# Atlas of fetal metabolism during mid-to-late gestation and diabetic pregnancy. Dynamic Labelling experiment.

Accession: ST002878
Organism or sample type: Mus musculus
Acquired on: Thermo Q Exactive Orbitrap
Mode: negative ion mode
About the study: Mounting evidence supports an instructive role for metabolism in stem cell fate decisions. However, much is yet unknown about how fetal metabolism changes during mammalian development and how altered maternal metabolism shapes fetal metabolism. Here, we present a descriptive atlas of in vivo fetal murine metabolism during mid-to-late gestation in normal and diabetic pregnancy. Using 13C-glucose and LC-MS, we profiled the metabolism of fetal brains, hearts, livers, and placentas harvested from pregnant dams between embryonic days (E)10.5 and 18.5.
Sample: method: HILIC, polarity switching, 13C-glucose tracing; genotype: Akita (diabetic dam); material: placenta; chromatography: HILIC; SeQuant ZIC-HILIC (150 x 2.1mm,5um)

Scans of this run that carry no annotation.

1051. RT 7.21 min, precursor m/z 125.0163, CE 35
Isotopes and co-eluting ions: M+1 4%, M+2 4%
57.9742 6
64.0177 1
71.9897 1
78.9575 1
96.9976 1
98.0055 100
125.0164 33

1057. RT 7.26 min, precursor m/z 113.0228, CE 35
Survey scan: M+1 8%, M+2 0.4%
59.0124 8
71.0123 100
71.0486 24
72.0155 9
86.0313 21
87.0073 15
87.0344 23

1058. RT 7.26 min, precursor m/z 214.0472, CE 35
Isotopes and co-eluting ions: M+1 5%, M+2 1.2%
78.9575 69
140.0102 100
152.9942 23
171.0046 2
214.0472 36

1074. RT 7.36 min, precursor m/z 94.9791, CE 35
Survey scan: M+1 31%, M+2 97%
76.9685 100
94.9791 54

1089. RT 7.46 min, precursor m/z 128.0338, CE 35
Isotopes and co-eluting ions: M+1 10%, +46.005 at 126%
82.0282 4
89.9925 1
128.0338 100

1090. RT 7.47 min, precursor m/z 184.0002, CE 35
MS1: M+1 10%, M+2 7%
78.9575 3
80.9615 4
98.0234 1
100.0389 6
112.0389 1
128.0330 1
140.0814 4
155.0050 1
165.9895 1
184.0002 100

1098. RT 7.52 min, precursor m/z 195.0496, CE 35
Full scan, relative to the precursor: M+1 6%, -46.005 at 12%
71.0123 10
72.9915 8
75.0073 100
78.9576 13
87.0071 13
89.0229 12
99.0072 10
129.0177 30
177.0393 11
195.0495 63

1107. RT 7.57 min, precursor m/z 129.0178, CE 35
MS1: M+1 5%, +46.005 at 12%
70.0282 21
71.9052 15
73.0279 32
85.0281 92
87.0436 100
113.0341 26
114.0181 63
121.1406 21

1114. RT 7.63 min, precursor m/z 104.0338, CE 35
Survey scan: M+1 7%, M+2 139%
61.9293 5
72.0076 100
74.0233 89
86.0967 7
104.0338 67

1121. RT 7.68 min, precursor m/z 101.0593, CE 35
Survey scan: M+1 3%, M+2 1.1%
52.3514 60
54.0829 72
59.0124 70
59.7060 73
60.1404 74
85.6275 86
90.2998 100
96.6515 86

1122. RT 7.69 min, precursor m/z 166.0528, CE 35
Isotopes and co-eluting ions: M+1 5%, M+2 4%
78.9576 1
79.9558 43
80.9636 3
124.0058 31
149.0010 2
166.0557 100

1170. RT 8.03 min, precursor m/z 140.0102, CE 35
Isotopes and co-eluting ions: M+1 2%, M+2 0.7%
78.9575 100
140.0102 7
